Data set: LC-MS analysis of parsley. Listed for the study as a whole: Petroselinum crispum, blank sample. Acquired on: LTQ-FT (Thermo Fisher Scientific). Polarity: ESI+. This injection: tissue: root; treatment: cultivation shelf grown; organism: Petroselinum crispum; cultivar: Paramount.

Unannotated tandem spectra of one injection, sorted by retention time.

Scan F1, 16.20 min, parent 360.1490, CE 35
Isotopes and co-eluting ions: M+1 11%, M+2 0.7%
180.001 | 6
198.049 | 6
258.851 | 6
276.870 | 5
288.832 | 18
306.960 | 11
324.140 | 16
324.970 | 100
342.120 | 14
342.962 | 66

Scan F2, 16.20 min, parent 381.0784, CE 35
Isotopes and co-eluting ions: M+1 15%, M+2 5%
201.065 | 18
219.020 | 15
251.125 | 4
275.117 | 5
290.905 | 4
318.963 | 4
335.950 | 16
337.081 | 33
345.035 | 10
363.061 | 100

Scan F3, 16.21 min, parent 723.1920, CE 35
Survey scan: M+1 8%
411.146 | 21
471.131 | 29
607.436 | 74
704.629 | 100

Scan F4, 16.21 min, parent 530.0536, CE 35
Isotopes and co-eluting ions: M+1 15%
276.191 | 10
321.804 | 15
324.163 | 11
350.041 | 16
368.085 | 45
377.403 | 8
395.096 | 33
396.171 | 100
432.030 | 13
511.163 | 8

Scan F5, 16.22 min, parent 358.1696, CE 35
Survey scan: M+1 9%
114.944 | 5
208.990 | 8
226.083 | 8
258.732 | 33
294.889 | 100
312.293 | 3
314.074 | 5
339.307 | 4
340.389 | 36
341.037 | 13

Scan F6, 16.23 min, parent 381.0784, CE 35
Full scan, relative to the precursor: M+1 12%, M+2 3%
201.011 | 13
218.981 | 24
247.009 | 6
275.059 | 6
319.012 | 14
335.950 | 34
336.967 | 37
345.002 | 15
362.141 | 8
363.045 | 100

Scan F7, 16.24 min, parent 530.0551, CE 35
243.031 | 8
276.133 | 14
277.911 | 11
322.078 | 11
324.104 | 9
368.007 | 45
377.108 | 7
395.113 | 50
396.051 | 100
412.691 | 11

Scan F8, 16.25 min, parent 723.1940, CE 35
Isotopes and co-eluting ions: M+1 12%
453.118 | 52
530.718 | 100
679.222 | 59

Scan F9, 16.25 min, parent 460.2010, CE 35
279.877 | 69
297.801 | 100
309.310 | 23
313.020 | 16
324.791 | 27
327.193 | 15
398.249 | 14
416.242 | 13
418.824 | 18
443.189 | 19

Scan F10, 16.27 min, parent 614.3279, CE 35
269.246 | 35
355.418 | 25
391.828 | 21
435.017 | 36
436.050 | 69
452.719 | 40
479.886 | 100
485.013 | 30
541.984 | 28
570.202 | 27

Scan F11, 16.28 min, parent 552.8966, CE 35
211.137 | 12
323.266 | 10
341.276 | 9
345.075 | 62
419.175 | 33
423.232 | 38
455.111 | 100
508.231 | 30
517.251 | 16
552.905 | 9

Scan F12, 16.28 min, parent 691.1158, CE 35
245.119 | 35
349.053 | 49
474.362 | 37
499.341 | 100
515.495 | 91
557.469 | 31
673.218 | 53

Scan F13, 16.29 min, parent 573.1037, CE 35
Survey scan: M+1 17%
364.995 | 24
374.875 | 13
380.976 | 28
393.105 | 17
411.187 | 16
439.095 | 84
472.711 | 9
537.164 | 36
554.578 | 28
555.285 | 100

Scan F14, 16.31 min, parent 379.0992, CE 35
180.957 | 13
289.003 | 6
305.295 | 39
317.196 | 11
333.059 | 8
333.901 | 18
334.934 | 19
343.000 | 10
360.164 | 8
361.200 | 100

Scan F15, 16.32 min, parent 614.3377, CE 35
258.857 | 15
335.154 | 23
424.300 | 17
435.961 | 100
477.995 | 22
478.975 | 13
480.065 | 100
519.343 | 25
569.738 | 35
597.319 | 14

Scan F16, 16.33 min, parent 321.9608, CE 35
176.022 | 4
193.017 | 5
278.055 | 100

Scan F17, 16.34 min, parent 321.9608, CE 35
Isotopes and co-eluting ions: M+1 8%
176.068 | 4
193.075 | 6
277.968 | 100

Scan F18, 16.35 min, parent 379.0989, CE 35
129.148 | 24
247.017 | 7
273.188 | 7
288.973 | 9
305.279 | 64
333.197 | 22
334.948 | 25
343.042 | 10
360.267 | 19
361.058 | 100

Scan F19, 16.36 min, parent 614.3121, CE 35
211.130 | 31
356.249 | 76
390.094 | 9
436.106 | 78
450.534 | 14
480.002 | 100
509.944 | 21
539.294 | 12
570.055 | 15
596.116 | 30

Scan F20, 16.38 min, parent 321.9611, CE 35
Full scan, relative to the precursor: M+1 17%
130.076 | 3
176.036 | 4
193.011 | 5
277.945 | 100

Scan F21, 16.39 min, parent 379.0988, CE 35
129.047 | 10
181.055 | 7
249.196 | 6
273.144 | 10
288.918 | 8
305.290 | 87
317.106 | 17
332.941 | 9
335.076 | 20
361.010 | 100

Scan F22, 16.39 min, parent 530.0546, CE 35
277.051 | 15
289.077 | 3
306.854 | 15
309.014 | 5
336.882 | 10
351.178 | 7
369.056 | 14
396.012 | 3
397.000 | 100

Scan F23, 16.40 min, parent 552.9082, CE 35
210.800 | 25
345.075 | 25
423.147 | 49
435.777 | 15
455.228 | 100
487.809 | 17
492.032 | 12
516.282 | 13
534.322 | 34
535.121 | 35

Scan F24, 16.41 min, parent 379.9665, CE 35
305.301 | 5
336.062 | 100
361.261 | 3

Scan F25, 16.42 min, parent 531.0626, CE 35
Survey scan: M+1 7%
277.050 | 21
306.980 | 22
308.974 | 6
336.891 | 13
351.014 | 6
369.136 | 14
396.365 | 5
397.014 | 100

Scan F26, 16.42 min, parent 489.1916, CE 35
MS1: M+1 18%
144.956 | 22
146.856 | 55
294.183 | 23
355.211 | 100
359.428 | 20
360.176 | 46
417.890 | 18
429.044 | 20
443.233 | 32
470.658 | 45

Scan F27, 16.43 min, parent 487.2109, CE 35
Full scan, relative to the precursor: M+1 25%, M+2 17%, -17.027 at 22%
147.114 | 40
324.953 | 13
353.207 | 100
382.859 | 14
396.877 | 33
407.065 | 13
425.169 | 11
441.169 | 19
442.853 | 11
469.765 | 12

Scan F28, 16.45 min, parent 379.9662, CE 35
251.154 | 4
305.238 | 4
336.040 | 100
361.257 | 5

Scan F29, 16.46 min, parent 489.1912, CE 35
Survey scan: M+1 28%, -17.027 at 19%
146.897 | 9
231.937 | 8
248.883 | 17
288.942 | 11
355.122 | 100
360.089 | 45
401.140 | 10
405.393 | 8
425.937 | 11
470.988 | 29

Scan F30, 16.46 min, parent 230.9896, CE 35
142.121 | 20
143.138 | 22
158.906 | 25
169.039 | 34
184.223 | 19
185.038 | 100
189.856 | 17
201.091 | 13
203.086 | 22
213.047 | 75

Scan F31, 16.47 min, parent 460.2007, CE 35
263.084 | 26
280.007 | 75
289.115 | 51
297.970 | 100
324.898 | 54
331.012 | 59
344.001 | 32
369.869 | 42
416.080 | 66
442.110 | 36

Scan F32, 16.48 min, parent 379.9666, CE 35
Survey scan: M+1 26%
305.213 | 3
335.982 | 100
361.154 | 4

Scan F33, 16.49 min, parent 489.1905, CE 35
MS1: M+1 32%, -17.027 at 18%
147.101 | 100
295.279 | 10
313.329 | 10
314.304 | 9
355.081 | 53
360.125 | 68
372.156 | 18
405.794 | 16
414.293 | 11
418.849 | 14

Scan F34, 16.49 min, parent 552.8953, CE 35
341.341 | 25
344.767 | 15
361.019 | 48
376.414 | 17
418.494 | 13
419.200 | 33
423.147 | 100
455.075 | 42
466.263 | 27
534.897 | 23

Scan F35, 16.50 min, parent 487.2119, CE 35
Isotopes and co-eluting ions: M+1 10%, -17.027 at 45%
146.982 | 88
271.149 | 17
324.988 | 19
353.058 | 100
357.369 | 18
365.162 | 16
376.956 | 22
397.179 | 15
406.004 | 25
469.033 | 50

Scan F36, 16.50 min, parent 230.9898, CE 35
114.005 | 9
142.031 | 23
143.023 | 29
158.829 | 18
169.046 | 22
183.961 | 9
185.013 | 100
189.103 | 7
202.805 | 14
213.003 | 53

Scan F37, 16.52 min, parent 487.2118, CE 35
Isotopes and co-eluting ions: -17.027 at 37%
147.098 | 100
279.167 | 23
305.204 | 14
315.217 | 14
353.221 | 54
357.939 | 13
376.194 | 17
382.448 | 14
451.280 | 16
469.282 | 32

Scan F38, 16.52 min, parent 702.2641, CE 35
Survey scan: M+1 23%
409.288 | 22
492.194 | 35
507.905 | 27
511.400 | 25
523.991 | 47
525.001 | 31
567.878 | 100
582.952 | 50
602.401 | 24
655.447 | 82

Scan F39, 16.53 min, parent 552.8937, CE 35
341.127 | 15
387.293 | 13
414.184 | 16
419.036 | 31
420.145 | 15
423.016 | 100
424.203 | 12
448.727 | 19
455.049 | 55
534.319 | 12

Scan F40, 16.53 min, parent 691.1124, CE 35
498.895 | 40
528.440 | 17
557.166 | 91
562.067 | 57
600.759 | 70
644.844 | 100

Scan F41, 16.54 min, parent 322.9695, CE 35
176.021 | 7
193.113 | 9
206.918 | 3
232.906 | 41
260.945 | 100
277.083 | 43
278.102 | 7
279.046 | 42
287.038 | 32
304.912 | 82

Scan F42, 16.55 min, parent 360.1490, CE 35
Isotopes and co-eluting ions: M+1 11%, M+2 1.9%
162.924 | 6
179.966 | 5
197.999 | 7
276.766 | 6
289.063 | 12
307.038 | 9
324.015 | 9
324.849 | 100
342.109 | 13
342.984 | 68

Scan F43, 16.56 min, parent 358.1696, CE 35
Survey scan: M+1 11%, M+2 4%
115.136 | 7
208.878 | 9
226.070 | 3
241.263 | 3
258.811 | 34
294.865 | 100
340.203 | 4
340.819 | 48

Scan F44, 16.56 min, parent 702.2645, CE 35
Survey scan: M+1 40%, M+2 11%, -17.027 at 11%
313.869 | 100
377.154 | 46
389.914 | 26
434.313 | 42
512.479 | 59
536.508 | 28
568.067 | 28
573.217 | 59
612.198 | 41

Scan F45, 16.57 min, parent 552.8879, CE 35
345.217 | 21
405.499 | 12
419.028 | 12
423.112 | 100
424.134 | 48
462.484 | 36
478.709 | 11
488.843 | 8
493.010 | 8
507.392 | 20

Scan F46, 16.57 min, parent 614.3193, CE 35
414.803 | 29
420.058 | 17
435.925 | 44
439.741 | 20
452.243 | 30
479.922 | 100
484.174 | 15
569.693 | 49
596.333 | 26
597.165 | 30

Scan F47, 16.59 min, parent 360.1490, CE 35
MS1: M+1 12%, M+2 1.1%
127.015 | 5
180.067 | 6
198.055 | 7
258.952 | 6
288.827 | 23
307.132 | 7
324.327 | 36
325.017 | 100
342.310 | 25
342.924 | 68

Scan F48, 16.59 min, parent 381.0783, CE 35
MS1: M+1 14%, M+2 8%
201.063 | 16
219.044 | 15
247.039 | 5
251.159 | 7
275.039 | 8
319.099 | 10
335.988 | 26
337.070 | 26
345.069 | 11
362.948 | 100

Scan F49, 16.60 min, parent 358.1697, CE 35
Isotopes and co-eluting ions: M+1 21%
149.958 | 3
208.813 | 17
258.844 | 39
294.352 | 21
295.035 | 100
339.857 | 6
340.787 | 63

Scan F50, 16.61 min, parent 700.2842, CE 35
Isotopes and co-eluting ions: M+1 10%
306.810 | 49
341.373 | 38
358.078 | 85
449.143 | 63
499.295 | 37
554.428 | 42
565.936 | 85
609.717 | 43
683.362 | 46
684.405 | 100

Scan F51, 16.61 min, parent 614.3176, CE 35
281.111 | 21
398.260 | 13
419.863 | 23
435.957 | 15
452.349 | 9
479.951 | 100
485.095 | 42
495.481 | 26
516.059 | 13
560.279 | 22

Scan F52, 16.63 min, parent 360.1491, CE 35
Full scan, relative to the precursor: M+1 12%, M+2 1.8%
162.951 | 6
180.046 | 7
197.978 | 7
276.928 | 6
288.855 | 17
306.961 | 10
324.291 | 25
324.901 | 100
342.163 | 15
342.948 | 81

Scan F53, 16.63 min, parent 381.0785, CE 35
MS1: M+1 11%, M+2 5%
200.982 | 15
219.049 | 17
250.920 | 6
274.988 | 8
319.006 | 13
336.015 | 9
336.998 | 37
344.944 | 14
362.294 | 7
362.977 | 100

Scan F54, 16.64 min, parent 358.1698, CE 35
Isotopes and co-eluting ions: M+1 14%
115.016 | 6
178.931 | 4
208.991 | 16
257.840 | 7
258.801 | 35
276.913 | 3
295.071 | 100
339.211 | 3
340.182 | 15
340.804 | 45

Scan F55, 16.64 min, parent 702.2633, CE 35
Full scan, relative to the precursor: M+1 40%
433.978 | 16
500.719 | 15
512.475 | 32
567.875 | 12
570.052 | 21
579.867 | 100
593.612 | 30

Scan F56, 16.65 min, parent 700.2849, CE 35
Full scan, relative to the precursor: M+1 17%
336.241 | 40
391.787 | 34
478.011 | 70
507.803 | 84
520.030 | 22
565.729 | 81
566.395 | 42
568.466 | 99
682.186 | 100

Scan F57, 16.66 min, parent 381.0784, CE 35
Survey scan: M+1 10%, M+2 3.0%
200.989 | 15
219.067 | 19
251.160 | 7
275.157 | 6
319.184 | 9
335.135 | 5
336.024 | 14
337.070 | 28
344.939 | 12
362.941 | 100

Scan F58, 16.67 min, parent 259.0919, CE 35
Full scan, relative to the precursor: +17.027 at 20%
129.959 | 100

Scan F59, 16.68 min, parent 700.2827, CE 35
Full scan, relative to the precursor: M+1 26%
220.068 | 33
411.105 | 31
500.215 | 19
566.286 | 100
602.406 | 44
610.091 | 78
620.623 | 55

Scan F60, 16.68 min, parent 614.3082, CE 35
271.182 | 50
356.246 | 24
435.990 | 81
443.175 | 46
467.298 | 30
480.048 | 100
484.754 | 60
516.183 | 68
524.166 | 27
569.994 | 25

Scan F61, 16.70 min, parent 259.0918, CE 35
129.953 | 100

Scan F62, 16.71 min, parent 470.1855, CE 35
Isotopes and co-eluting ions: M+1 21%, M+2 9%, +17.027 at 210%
261.236 | 41
262.031 | 42
272.971 | 15
303.928 | 19
336.295 | 17
337.959 | 20
341.141 | 100
373.853 | 23
423.912 | 43
426.236 | 27

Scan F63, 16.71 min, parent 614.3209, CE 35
210.998 | 22
271.109 | 33
386.214 | 22
415.433 | 49
439.060 | 32
479.999 | 100
484.981 | 64
510.485 | 32
596.430 | 26
597.395 | 34

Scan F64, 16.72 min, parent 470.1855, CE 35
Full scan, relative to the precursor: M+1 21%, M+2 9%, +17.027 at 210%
245.109 | 46
315.999 | 46
325.277 | 27
337.744 | 29
360.102 | 33
364.222 | 30
366.272 | 32
427.353 | 55
443.389 | 33
454.331 | 100

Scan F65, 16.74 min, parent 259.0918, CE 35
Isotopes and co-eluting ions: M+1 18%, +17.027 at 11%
129.981 | 100

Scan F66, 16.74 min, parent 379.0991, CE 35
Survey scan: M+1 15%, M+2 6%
169.954 | 11
247.055 | 19
249.992 | 18
288.138 | 16
288.981 | 25
305.257 | 97
317.066 | 12
319.167 | 12
335.211 | 14
361.122 | 100

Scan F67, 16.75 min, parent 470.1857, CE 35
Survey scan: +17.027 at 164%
261.952 | 36
336.273 | 16
338.116 | 43
341.185 | 100
369.265 | 30
380.059 | 17
424.188 | 15
434.159 | 37
447.653 | 16
451.869 | 38

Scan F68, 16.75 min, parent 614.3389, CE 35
270.975 | 28
379.070 | 26
396.870 | 23
435.872 | 32
439.895 | 81
480.015 | 76
485.229 | 100
524.130 | 46
568.042 | 27
570.980 | 38

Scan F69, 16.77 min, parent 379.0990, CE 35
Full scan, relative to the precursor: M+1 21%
180.942 | 18
247.191 | 16
248.851 | 15
288.076 | 39
289.000 | 17
305.269 | 92
306.071 | 15
333.109 | 14
359.971 | 15
361.155 | 100

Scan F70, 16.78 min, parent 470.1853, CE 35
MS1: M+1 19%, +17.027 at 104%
261.919 | 30
295.316 | 13
335.181 | 11
337.922 | 58
339.997 | 7
341.151 | 100
346.269 | 6
424.216 | 12
427.896 | 11
451.881 | 25

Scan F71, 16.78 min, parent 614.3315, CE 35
197.174 | 97
420.449 | 17
435.741 | 98
478.997 | 81
485.303 | 49
516.385 | 40
517.228 | 25
528.898 | 29
549.668 | 100
596.197 | 47

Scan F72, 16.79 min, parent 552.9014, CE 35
211.155 | 5
299.076 | 5
419.107 | 5
422.026 | 9
423.138 | 100
424.124 | 5
471.966 | 9
488.227 | 9
506.302 | 10
534.900 | 10

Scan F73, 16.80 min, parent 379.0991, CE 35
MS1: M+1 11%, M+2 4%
180.932 | 11
204.177 | 9
247.062 | 21
249.033 | 13
261.198 | 12
289.039 | 33
305.158 | 100
306.810 | 9
360.013 | 10
361.203 | 69

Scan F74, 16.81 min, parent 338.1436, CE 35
129.982 | 100
208.762 | 7
276.147 | 15
291.253 | 6
291.978 | 45
293.227 | 5
320.046 | 11

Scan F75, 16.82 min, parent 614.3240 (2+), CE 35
260.084 | 37
355.404 | 38
421.253 | 42
481.533 | 29
485.241 | 100
517.967 | 38
553.870 | 27
567.993 | 69
569.965 | 51
596.014 | 64

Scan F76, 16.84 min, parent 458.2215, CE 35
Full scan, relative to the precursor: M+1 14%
249.827 | 63
294.977 | 50
329.112 | 100
361.324 | 12
377.002 | 15
394.104 | 25
395.156 | 15
413.324 | 33
440.161 | 24
443.229 | 35

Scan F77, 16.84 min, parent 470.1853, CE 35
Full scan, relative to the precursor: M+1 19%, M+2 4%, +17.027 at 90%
309.991 | 100
325.126 | 29
343.149 | 24
356.156 | 18
368.685 | 17
374.234 | 15
381.392 | 17
382.126 | 16
428.132 | 21
453.770 | 63

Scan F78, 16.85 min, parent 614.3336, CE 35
323.219 | 24
371.943 | 12
406.133 | 14
433.855 | 14
438.067 | 33
466.802 | 13
480.142 | 12
481.416 | 22
484.984 | 100
596.378 | 38

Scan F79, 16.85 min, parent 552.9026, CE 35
316.016 | 21
380.758 | 9
391.651 | 10
400.813 | 10
423.125 | 100
431.522 | 11
449.197 | 12
508.076 | 9
522.883 | 11
535.162 | 10

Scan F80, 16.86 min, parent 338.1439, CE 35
129.977 | 100
162.970 | 4
202.122 | 5
208.780 | 6
276.085 | 18
291.947 | 60
293.924 | 4
303.313 | 3
320.128 | 11
321.272 | 4

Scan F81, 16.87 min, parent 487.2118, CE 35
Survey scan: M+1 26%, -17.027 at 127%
147.084 | 100
311.056 | 29
353.174 | 56
357.846 | 76
383.332 | 13
389.105 | 13
397.141 | 15
468.824 | 55
477.978 | 17
481.484 | 17

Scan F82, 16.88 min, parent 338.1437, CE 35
129.964 | 100
208.780 | 4
276.203 | 19
291.896 | 48
294.051 | 7
320.093 | 8

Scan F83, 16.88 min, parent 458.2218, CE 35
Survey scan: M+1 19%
250.019 | 99
258.745 | 19
294.730 | 19
324.038 | 26
326.176 | 19
328.986 | 100
338.977 | 20
353.887 | 20
413.140 | 27
440.158 | 48

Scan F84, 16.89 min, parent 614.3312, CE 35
233.229 | 82
388.295 | 44
479.984 | 44
485.153 | 68
516.196 | 33
529.331 | 75
568.055 | 100
570.211 | 62
595.949 | 35
597.070 | 33

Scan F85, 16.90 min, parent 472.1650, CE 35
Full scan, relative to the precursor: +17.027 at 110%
245.272 | 43
246.216 | 18
280.157 | 25
290.092 | 20
293.345 | 18
343.177 | 52
373.975 | 29
426.153 | 19
427.208 | 35
454.175 | 100

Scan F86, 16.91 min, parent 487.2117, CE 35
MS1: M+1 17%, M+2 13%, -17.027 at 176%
147.040 | 100
240.121 | 19
313.120 | 16
324.034 | 18
336.963 | 22
353.148 | 34
354.922 | 20
358.203 | 44
441.194 | 19
469.089 | 42

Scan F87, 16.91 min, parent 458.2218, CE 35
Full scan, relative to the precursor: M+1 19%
250.043 | 95
295.047 | 48
325.663 | 24
328.994 | 100
361.672 | 41
388.054 | 13
395.128 | 21
412.286 | 59
413.461 | 49
440.394 | 26

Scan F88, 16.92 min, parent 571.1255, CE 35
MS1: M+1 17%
213.148 | 9
379.195 | 56
409.094 | 15
440.978 | 7
442.014 | 72
472.700 | 11
521.472 | 13
527.471 | 7
534.975 | 14
553.233 | 100

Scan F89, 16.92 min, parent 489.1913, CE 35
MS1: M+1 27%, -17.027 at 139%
355.020 | 13
360.216 | 100
377.805 | 7
399.005 | 4
442.940 | 13
445.069 | 7
447.966 | 4
461.067 | 4
469.461 | 4
470.892 | 6

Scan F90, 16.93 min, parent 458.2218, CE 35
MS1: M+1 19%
145.042 | 22
280.008 | 77
289.023 | 22
297.750 | 33
325.121 | 23
330.070 | 45
331.048 | 100
355.098 | 17
378.828 | 18
442.846 | 19

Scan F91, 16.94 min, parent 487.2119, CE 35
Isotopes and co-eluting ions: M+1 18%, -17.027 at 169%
147.052 | 100
293.341 | 17
313.190 | 23
357.443 | 16
358.107 | 97
397.086 | 51
440.535 | 15
441.219 | 36
469.044 | 74
469.969 | 18

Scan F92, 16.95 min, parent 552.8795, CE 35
260.136 | 7
341.392 | 11
422.274 | 21
423.081 | 100
423.887 | 23
449.350 | 10
455.159 | 12
488.012 | 19
511.454 | 18
535.227 | 8

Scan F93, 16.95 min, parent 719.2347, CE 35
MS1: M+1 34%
275.096 | 100
435.356 | 24
557.326 | 30
590.241 | 18
615.126 | 42

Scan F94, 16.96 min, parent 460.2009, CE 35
258.852 | 43
279.978 | 79
296.023 | 23
297.826 | 88
325.022 | 95
330.916 | 100
395.303 | 21
414.238 | 22
415.970 | 23
424.315 | 28

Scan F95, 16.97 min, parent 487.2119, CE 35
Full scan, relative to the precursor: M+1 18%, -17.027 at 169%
147.094 | 3
342.054 | 4
355.089 | 4
360.046 | 100
377.845 | 10
426.105 | 5
452.388 | 4
470.987 | 14

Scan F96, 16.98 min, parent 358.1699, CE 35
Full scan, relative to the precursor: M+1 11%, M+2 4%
114.967 | 6
150.073 | 3
178.844 | 4
208.821 | 11
226.103 | 5
258.778 | 38
294.857 | 100
340.668 | 50

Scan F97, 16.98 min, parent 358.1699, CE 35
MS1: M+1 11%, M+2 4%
127.052 | 6
162.902 | 7
180.100 | 9
197.937 | 6
289.033 | 20
306.867 | 16
324.319 | 32
325.013 | 100
341.919 | 15
342.838 | 89

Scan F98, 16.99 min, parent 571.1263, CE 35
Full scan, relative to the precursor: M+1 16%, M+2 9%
299.842 | 6
379.230 | 49
408.868 | 9
424.173 | 8
442.056 | 96
467.221 | 11
509.269 | 17
535.120 | 18
551.239 | 9
553.245 | 100

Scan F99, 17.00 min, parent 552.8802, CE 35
342.275 | 7
360.147 | 6
405.052 | 8
418.221 | 5
423.156 | 100
424.183 | 11
479.330 | 7
481.263 | 9
506.536 | 5
535.074 | 14

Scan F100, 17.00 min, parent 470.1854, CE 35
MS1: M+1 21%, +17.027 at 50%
245.204 | 40
342.005 | 51
367.392 | 42
372.832 | 54
378.152 | 37
388.175 | 55
406.464 | 100
425.463 | 50
427.132 | 43
453.075 | 85
